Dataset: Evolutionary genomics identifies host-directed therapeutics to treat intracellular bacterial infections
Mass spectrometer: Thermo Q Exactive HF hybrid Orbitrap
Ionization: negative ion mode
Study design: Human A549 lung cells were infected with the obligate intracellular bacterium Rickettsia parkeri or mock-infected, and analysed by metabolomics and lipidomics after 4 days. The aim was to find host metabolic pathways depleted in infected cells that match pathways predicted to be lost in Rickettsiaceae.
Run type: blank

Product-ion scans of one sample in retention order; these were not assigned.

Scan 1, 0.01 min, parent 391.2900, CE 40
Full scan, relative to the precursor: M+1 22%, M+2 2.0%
LARGE: [59.013]
SMALL: [86.021	301.787	312.304	327.912	341.151]

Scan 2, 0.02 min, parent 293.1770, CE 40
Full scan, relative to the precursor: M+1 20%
LARGE: [96.959	136.088	193.159	220.145	221.154	236.104	249.185	293.177]
SMALL: [57.975	71.013	146.907	192.116	227.057]

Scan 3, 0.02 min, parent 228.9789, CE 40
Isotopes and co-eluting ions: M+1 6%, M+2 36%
LARGE: [83.024	228.979]
SMALL: [130.931	160.977]

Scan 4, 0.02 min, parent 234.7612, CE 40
LARGE: [59.013	134.864	136.862]
SMALL: [132.867	234.761]

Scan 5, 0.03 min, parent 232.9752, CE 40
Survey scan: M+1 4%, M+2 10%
LARGE: [59.013	134.864]
SMALL: [132.867	188.985	214.914	232.976]

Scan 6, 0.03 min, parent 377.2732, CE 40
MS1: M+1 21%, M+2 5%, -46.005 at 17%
LARGE: [69.958	77.969	129.963	301.804	313.958]

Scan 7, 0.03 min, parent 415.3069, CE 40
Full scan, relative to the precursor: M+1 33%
LARGE: [59.013	301.793]
SMALL: [61.561	104.412	183.368	211.345	246.785]

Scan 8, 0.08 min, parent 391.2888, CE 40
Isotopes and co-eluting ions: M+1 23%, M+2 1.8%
LARGE: [59.013]
SMALL: [187.110	268.077	324.323]

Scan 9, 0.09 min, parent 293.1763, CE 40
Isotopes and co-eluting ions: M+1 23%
LARGE: [136.089	192.115	193.159	220.146	221.154	236.105	249.188	293.177]
SMALL: [242.728]

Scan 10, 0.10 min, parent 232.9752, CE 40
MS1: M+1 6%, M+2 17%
LARGE: [59.013]
SMALL: [83.024	188.985	214.914	232.975]

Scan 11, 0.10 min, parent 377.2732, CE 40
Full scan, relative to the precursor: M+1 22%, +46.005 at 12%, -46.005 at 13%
LARGE: [94.202	112.578	160.355	166.146	335.720]

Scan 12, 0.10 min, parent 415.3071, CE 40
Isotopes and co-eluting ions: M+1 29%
LARGE: [59.013	301.786]
SMALL: [53.249	58.649	58.743	60.400	63.625	77.449	78.154	87.819	93.893	96.602	241.556]

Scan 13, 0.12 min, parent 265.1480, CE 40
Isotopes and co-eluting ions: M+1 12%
LARGE: [96.959	265.148]
SMALL: [67.390	69.424	71.659	112.547	121.309	189.109]

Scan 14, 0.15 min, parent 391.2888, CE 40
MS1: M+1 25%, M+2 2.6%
LARGE: [59.013]
SMALL: [62.997	96.908	161.962	301.779	301.814]

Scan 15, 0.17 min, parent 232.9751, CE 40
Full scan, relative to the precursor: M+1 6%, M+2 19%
LARGE: [59.013]
SMALL: [65.061	188.985	214.914	232.976]

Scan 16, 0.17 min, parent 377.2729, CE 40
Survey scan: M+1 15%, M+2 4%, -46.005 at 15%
LARGE: [86.761	119.225	121.293	181.318	315.475	333.242]

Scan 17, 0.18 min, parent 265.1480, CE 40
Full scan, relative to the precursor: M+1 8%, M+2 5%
LARGE: [96.959	265.148]
SMALL: [74.011	174.981	242.176]

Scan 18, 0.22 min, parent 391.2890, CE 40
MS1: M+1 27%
LARGE: [59.013]
SMALL: [59.768	60.625	89.065	114.233	134.710	158.240	221.325	301.779]

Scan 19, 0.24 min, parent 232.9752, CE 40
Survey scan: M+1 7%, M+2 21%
LARGE: [59.013]
SMALL: [177.895	214.913	232.974]

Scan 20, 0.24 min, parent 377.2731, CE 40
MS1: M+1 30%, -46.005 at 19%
LARGE: [71.579	73.754	102.996	120.546]

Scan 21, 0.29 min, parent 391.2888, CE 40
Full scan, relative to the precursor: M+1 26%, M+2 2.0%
LARGE: [59.013]
SMALL: [57.698	139.440	189.257	288.601	301.777]

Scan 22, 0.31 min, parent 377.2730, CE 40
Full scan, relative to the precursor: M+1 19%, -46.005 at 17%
LARGE: [63.031	86.017	273.331	301.770	301.804]

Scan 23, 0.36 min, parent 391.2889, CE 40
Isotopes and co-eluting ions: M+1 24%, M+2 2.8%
LARGE: [59.013]
SMALL: [78.611	301.778	301.813]

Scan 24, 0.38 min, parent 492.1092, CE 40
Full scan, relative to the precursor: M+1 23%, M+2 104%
LARGE: [184.876	202.887	220.853	301.795	456.131	492.109]
SMALL: [112.029]

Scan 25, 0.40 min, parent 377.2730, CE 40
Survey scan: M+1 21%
LARGE: [58.882	58.886	59.719	65.187	104.176	249.833	282.297	301.799]

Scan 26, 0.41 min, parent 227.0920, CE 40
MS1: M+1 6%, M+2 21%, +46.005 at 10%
LARGE: [139.112]
SMALL: [57.033	143.864	160.841	165.091	180.830	183.101	183.138	209.081	227.092]

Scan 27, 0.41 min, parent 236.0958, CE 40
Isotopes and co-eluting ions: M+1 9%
LARGE: [63.961	79.956	236.096]
SMALL: [116.053	126.128	172.133	177.090	188.110]

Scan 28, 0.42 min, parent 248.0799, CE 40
LARGE: [184.001	248.080]
SMALL: [79.956	103.043	176.993	191.009]

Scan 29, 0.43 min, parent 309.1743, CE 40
LARGE: [96.959	309.175]
SMALL: [91.058	131.083	261.103]

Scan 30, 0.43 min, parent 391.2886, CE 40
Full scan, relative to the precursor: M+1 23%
LARGE: [59.013]

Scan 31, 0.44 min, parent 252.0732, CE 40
LARGE: [79.956	252.072]
SMALL: [122.851	162.992	188.111]

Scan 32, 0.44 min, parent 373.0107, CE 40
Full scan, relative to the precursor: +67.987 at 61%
LARGE: [59.013	127.000	141.016	301.793]
SMALL: [113.968	126.991	141.093	360.245]

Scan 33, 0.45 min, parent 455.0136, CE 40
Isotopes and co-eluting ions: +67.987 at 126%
LARGE: [59.013	127.000	141.017	147.164	173.820	205.859	301.775]

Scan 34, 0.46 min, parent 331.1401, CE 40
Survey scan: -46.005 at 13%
LARGE: [59.013	127.000	301.794]
SMALL: [115.887	118.111	218.087]

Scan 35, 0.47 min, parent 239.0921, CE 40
LARGE: [57.033	195.138]
SMALL: [59.013	71.921	83.049	87.008	91.898	97.065	109.065	111.044	111.080	135.080	139.076	151.112	167.143	171.102	179.107	239.095]

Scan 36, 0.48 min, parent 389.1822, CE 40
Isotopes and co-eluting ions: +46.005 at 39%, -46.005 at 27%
LARGE: [55.087	55.893	59.013	118.085	297.874	301.777]

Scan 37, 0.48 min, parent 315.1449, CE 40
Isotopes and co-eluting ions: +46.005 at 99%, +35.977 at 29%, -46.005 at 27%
LARGE: [57.033	59.013	82.987	87.007	175.859	197.011	199.015	253.882	301.797]

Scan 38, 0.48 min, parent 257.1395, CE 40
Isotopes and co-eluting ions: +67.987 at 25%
LARGE: [63.893	87.008	195.176	239.165	243.913	257.141]

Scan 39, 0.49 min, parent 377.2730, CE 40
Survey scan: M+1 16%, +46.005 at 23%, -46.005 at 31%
LARGE: [66.030	111.977	119.915	301.801]

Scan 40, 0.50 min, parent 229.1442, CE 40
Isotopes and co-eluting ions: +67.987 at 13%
LARGE: [89.023	157.123]
SMALL: [71.013	83.024	192.940	229.144]

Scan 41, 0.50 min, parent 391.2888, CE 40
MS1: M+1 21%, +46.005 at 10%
LARGE: [59.013]
SMALL: [136.840	181.919	301.775]

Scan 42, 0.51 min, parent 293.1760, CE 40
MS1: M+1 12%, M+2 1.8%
LARGE: [220.146	221.154	236.105]
SMALL: [71.013	96.959	136.089	177.092	192.115	193.159	205.124	218.095	220.170	221.179	249.187	293.176]

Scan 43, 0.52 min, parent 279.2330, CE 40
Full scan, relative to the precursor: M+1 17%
LARGE: [279.233]
SMALL: [88.737]

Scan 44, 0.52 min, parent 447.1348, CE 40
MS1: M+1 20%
LARGE: [78.958	447.135]
SMALL: [51.000	52.977	61.987	97.001	149.000]

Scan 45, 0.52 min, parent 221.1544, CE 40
LARGE: [221.154]
SMALL: [59.010	59.012	139.001	149.096	164.083	177.128	188.217]

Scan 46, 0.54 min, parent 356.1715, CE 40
LARGE: [61.987	94.601	301.783]
SMALL: [54.124	77.630]

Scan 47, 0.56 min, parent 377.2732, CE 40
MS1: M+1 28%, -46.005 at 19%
LARGE: [58.963	82.501	82.564	85.833	105.207	105.361	173.589	223.495	301.791	306.443]

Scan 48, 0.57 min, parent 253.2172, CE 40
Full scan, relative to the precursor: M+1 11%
LARGE: [253.217]
SMALL: [125.849]

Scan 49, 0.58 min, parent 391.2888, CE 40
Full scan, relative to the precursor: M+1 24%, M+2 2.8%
LARGE: [59.013]
SMALL: [65.066	293.956	301.779	331.267	349.394]

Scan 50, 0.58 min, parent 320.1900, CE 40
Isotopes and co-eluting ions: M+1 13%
LARGE: [79.956	320.190]
SMALL: [80.964	106.980	138.023	301.787]

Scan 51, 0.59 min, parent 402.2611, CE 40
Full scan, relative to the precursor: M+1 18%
LARGE: [61.987]
SMALL: [68.883	104.942	264.818	301.798	387.388]

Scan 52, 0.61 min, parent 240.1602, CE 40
LARGE: [240.159]
SMALL: [144.381	160.566	196.171]

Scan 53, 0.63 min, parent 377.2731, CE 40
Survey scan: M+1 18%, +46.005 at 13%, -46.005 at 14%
LARGE: [62.967	83.925	171.989	205.216	210.182	301.798	339.265	349.393	362.819]

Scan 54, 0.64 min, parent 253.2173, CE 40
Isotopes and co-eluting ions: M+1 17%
LARGE: [253.217]
SMALL: [53.936]

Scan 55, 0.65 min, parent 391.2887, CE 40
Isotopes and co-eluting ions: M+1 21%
LARGE: [59.013]
SMALL: [106.947	146.108	217.867	249.741	301.783]

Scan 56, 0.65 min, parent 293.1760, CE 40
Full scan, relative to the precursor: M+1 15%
LARGE: [136.089	192.115	193.159	220.147	221.154	236.105	249.186	293.177]
SMALL: [53.908	78.084	141.987	177.091	220.180	261.233]

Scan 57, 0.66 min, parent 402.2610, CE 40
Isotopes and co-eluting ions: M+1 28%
LARGE: [61.987]
SMALL: [62.760	64.302	66.103	83.436	211.768	231.838]

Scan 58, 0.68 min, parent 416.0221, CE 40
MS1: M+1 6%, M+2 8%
LARGE: [59.012]
SMALL: [53.323	61.076	69.832	116.691	141.956	159.741	176.386	180.720]

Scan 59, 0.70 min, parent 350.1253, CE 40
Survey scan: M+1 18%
LARGE: [96.959	265.148]
SMALL: [69.017	204.023	299.324]

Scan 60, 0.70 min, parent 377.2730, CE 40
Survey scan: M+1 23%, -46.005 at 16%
LARGE: [65.127	183.742	196.407	217.172	254.116]

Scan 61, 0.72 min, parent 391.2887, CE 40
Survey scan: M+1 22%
LARGE: [59.013]
SMALL: [55.904	137.099	240.746	301.789]

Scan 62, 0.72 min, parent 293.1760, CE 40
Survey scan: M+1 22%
LARGE: [136.089	192.115	193.159	220.146	221.154	236.106	249.186	293.176]
SMALL: [71.975	94.111	216.746]

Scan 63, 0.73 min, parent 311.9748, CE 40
LARGE: [311.976]
SMALL: [157.901	301.770	301.805]
